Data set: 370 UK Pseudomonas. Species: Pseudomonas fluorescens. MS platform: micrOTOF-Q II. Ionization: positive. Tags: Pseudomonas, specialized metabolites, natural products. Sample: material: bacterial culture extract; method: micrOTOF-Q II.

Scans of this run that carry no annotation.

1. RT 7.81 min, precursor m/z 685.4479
strong (>30%): 685.432

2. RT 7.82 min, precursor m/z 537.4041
strong (>30%): 369.217

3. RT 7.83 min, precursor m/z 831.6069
strong (>30%): 391.278 477.206 589.329 607.337 719.465 720.471
medium (5-30%): 608.356 701.457 702.470

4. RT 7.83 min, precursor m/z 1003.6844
strong (>30%): 331.118 377.121 1000.705 1001.707
medium (5-30%): 313.108 337.127 349.126 359.112 378.129 944.651

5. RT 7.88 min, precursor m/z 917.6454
strong (>30%): 914.674 917.639
medium (5-30%): 745.496 802.550 805.516 857.614 858.620 913.667 915.675
weak (<5%): 351.109

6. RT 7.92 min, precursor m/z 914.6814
strong (>30%): 333.100 351.110 745.486 857.614 914.673
medium (5-30%): 305.109 633.363 805.517 858.626 912.657

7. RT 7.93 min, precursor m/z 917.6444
strong (>30%): 917.645
medium (5-30%): 333.102 351.112 745.492 857.617 858.625 914.678 915.681
weak (<5%): 305.108 746.499

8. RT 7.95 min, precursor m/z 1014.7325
strong (>30%): 1012.720 1014.731
medium (5-30%): 349.132 388.187 406.193 446.188 842.576 952.695 954.708 957.690

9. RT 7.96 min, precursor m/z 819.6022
strong (>30%): 817.590 819.606
medium (5-30%): 595.356 705.456 707.480 708.482
weak (<5%): 593.335 816.093

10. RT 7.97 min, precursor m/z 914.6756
strong (>30%): 305.111 333.105 351.115 745.498 857.624 912.667 914.678
medium (5-30%): 287.095 805.521 858.625

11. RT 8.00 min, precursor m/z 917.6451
strong (>30%): 917.638
medium (5-30%): 305.103 333.100 351.110 745.488 746.496 857.614 858.622 914.677 915.674

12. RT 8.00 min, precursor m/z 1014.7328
strong (>30%): 1012.712 1014.723
medium (5-30%): 321.135 349.132 406.190 845.551 952.680 954.701 955.705 957.668

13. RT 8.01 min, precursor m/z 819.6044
strong (>30%): 819.598
medium (5-30%): 593.335 595.350 705.452 707.474 708.470 817.586
weak (<5%): 815.583

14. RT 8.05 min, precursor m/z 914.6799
strong (>30%): 293.177 305.108 333.098 351.107 391.285 745.489 857.614 858.618 912.660 914.669

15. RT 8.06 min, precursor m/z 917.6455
strong (>30%): 917.639
medium (5-30%): 293.174 305.107 311.114 333.103 351.113 745.489 857.619 858.615 914.670

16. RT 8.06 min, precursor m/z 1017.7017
strong (>30%): 349.133 1014.728 1015.729 1017.692
medium (5-30%): 303.124 331.124 367.144 957.664 958.676 1013.712

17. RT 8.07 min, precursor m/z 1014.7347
strong (>30%): 349.133 1012.712 1014.725
medium (5-30%): 303.128 321.137 331.123 367.144 406.190 954.707 957.670

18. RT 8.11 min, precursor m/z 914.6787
strong (>30%): 287.096 305.103 333.104 351.112 745.496 857.615 858.616 911.676 912.667 914.672

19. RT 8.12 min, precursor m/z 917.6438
strong (>30%): 917.635
medium (5-30%): 259.097 287.097 305.104 333.100 334.103 351.110 745.482 857.609 914.669

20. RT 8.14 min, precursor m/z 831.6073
strong (>30%): 831.599
medium (5-30%): 607.350 719.470 720.478
weak (<5%): 495.223 589.337 608.347 721.479

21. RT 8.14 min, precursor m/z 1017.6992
strong (>30%): 1014.725 1015.719 1017.689
medium (5-30%): 303.126 331.121 349.130 350.134 367.138 957.665 1013.718

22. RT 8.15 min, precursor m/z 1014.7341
strong (>30%): 1012.710 1014.724
medium (5-30%): 303.128 331.122 349.129 367.143 388.176 406.188 954.707 1010.727

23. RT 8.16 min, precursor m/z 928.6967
strong (>30%): 926.671 928.687
medium (5-30%): 226.953 323.118 756.547 814.555 815.552 816.561 868.668 869.666

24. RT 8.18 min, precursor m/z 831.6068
strong (>30%): 831.596
medium (5-30%): 607.346 719.471 720.478
weak (<5%): 495.223 589.336 608.348 645.390 663.397 721.486

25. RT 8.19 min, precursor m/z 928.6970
strong (>30%): 926.672 928.685
medium (5-30%): 305.113 323.116 756.541 814.551 815.544 816.562 868.667 871.625

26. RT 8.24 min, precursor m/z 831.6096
strong (>30%): 831.603
medium (5-30%): 607.349 719.476 720.478
weak (<5%): 267.091 285.098 589.335 608.352 663.413 721.489

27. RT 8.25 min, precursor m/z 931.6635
strong (>30%): 928.693 929.698 931.659
medium (5-30%): 305.107 323.114 756.545 759.508 871.636 872.634 927.678

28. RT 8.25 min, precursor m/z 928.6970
strong (>30%): 926.683 928.691
medium (5-30%): 259.099 305.105 323.115 362.160 759.507 868.668 871.629 925.703

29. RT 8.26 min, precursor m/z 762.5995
strong (>30%): 762.594
medium (5-30%): 306.141 362.199 494.349 538.337 650.465 651.478
weak (<5%): 426.214 495.356 539.362

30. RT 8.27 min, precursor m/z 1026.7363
strong (>30%): 1026.730
medium (5-30%): 354.174 372.185 400.179 418.191 854.588 966.704 967.720
weak (<5%): 326.180 351.111

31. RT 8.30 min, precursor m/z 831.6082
strong (>30%): 831.602
medium (5-30%): 607.352 719.478 720.478
weak (<5%): 533.267 589.338 608.354 645.401 721.484 775.533

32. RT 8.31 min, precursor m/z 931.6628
strong (>30%): 928.692 931.656
medium (5-30%): 259.101 277.111 305.106 323.118 759.506 871.630 872.629 929.693

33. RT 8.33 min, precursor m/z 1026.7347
strong (>30%): 1026.728
medium (5-30%): 326.182 354.174 372.185 400.174 418.188 854.585 966.703 967.708
weak (<5%): 794.552

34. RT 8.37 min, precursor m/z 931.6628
strong (>30%): 323.114 928.689 931.655
medium (5-30%): 259.100 277.114 305.107 324.119 759.507 871.637 929.693

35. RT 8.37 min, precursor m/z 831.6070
strong (>30%): 831.602
medium (5-30%): 719.479 720.480
weak (<5%): 267.090 435.207 495.223 589.340 607.347 608.351 721.484

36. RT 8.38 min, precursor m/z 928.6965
strong (>30%): 323.115 928.691
medium (5-30%): 259.099 277.112 287.099 305.107 362.159 868.666 871.634 926.681

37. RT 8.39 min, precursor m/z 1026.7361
strong (>30%): 1026.727
medium (5-30%): 372.190 400.181 418.192 854.584 966.706 967.719
weak (<5%): 354.168 501.325 914.603

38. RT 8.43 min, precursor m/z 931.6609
strong (>30%): 928.687 929.689 931.650
medium (5-30%): 259.098 277.109 287.094 305.104 323.114 871.629 872.630

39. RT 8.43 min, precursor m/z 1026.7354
strong (>30%): 1026.721
medium (5-30%): 351.112 354.172 372.183 400.183 418.183 854.572 966.706 967.709
weak (<5%): 906.673

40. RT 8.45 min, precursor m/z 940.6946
strong (>30%): 940.684
medium (5-30%): 302.175 328.156 374.166 392.172 768.540 880.663
weak (<5%): 330.170 769.552 881.671

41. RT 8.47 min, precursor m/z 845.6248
strong (>30%): 842.647 843.647
medium (5-30%): 279.086 561.342 621.360 730.520 731.530 733.490 734.497 779.481

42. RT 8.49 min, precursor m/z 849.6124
strong (>30%): 845.609 846.616 847.620
medium (5-30%): 493.294 545.323 733.480 734.497 779.477 831.585 832.592

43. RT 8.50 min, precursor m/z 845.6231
strong (>30%): 842.646 843.649 845.613
medium (5-30%): 561.340 621.365 730.527 731.527 733.489 734.495 831.585

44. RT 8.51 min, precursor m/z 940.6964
strong (>30%): 940.683
medium (5-30%): 328.157 374.163 768.536 880.657 881.660
weak (<5%): 302.177 392.168 656.408 769.539

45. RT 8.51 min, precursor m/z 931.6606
strong (>30%): 323.113 931.648
medium (5-30%): 259.096 277.112 287.094 305.106 324.117 871.623 928.681 929.687

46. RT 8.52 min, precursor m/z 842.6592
strong (>30%): 279.088 561.337 618.392 673.463 730.524 731.522 733.484 785.591 840.629
medium (5-30%): 226.954

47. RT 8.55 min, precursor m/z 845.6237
strong (>30%): 845.616
medium (5-30%): 279.089 561.342 673.468 733.488 785.592 842.651 843.654
weak (<5%): 621.365 786.595

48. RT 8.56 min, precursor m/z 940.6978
strong (>30%): 940.688
medium (5-30%): 328.157 374.162 656.417 768.541 828.567 880.669 881.669
weak (<5%): 769.551 882.668

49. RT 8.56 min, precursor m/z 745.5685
strong (>30%): 745.562
medium (5-30%): 409.184 521.312 522.317 633.435 634.441
weak (<5%): 265.965 410.193 635.447 709.383

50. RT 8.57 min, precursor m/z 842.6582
strong (>30%): 279.090 673.469 733.491 785.593 842.652
medium (5-30%): 297.099 561.342 730.525 786.596 840.635

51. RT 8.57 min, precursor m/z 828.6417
strong (>30%): 391.284 828.636
medium (5-30%): 392.290 575.433

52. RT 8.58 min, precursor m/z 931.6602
strong (>30%): 323.114 931.656
medium (5-30%): 259.099 277.110 287.096 305.104 324.119 871.629 928.692 929.691

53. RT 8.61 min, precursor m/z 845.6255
strong (>30%): 845.622
medium (5-30%): 279.091 561.344 673.470 733.493 785.597 786.601 842.655 843.660
weak (<5%): 297.102

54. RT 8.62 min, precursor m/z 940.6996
strong (>30%): 940.694
medium (5-30%): 374.162 656.428 768.551 828.566 880.669 881.673
weak (<5%): 328.159 375.170 769.550

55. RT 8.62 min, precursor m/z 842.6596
strong (>30%): 279.091 561.346 673.473 733.496 785.597 842.657
medium (5-30%): 297.102 621.365 730.530 840.640

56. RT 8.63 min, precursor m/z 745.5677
strong (>30%): 745.567
medium (5-30%): 226.954 265.968 521.312 522.325 633.440 634.444 635.460 636.454 743.583

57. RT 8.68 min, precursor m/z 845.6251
strong (>30%): 845.628
medium (5-30%): 279.094 561.349 673.477 733.498 785.605 842.662 843.663
weak (<5%): 297.104 786.606

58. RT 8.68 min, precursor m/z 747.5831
strong (>30%): 747.588
medium (5-30%): 523.332 635.461 636.466 745.570
weak (<5%): 411.204 521.308 633.447 709.389 744.535

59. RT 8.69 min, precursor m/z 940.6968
strong (>30%): 940.702
medium (5-30%): 374.165 768.551 769.560 828.581 880.673 881.678
weak (<5%): 300.161 656.423 829.583

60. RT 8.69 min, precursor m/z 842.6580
strong (>30%): 279.093 297.104 561.352 673.475 733.501 785.602 842.661
medium (5-30%): 730.541 786.604 840.649
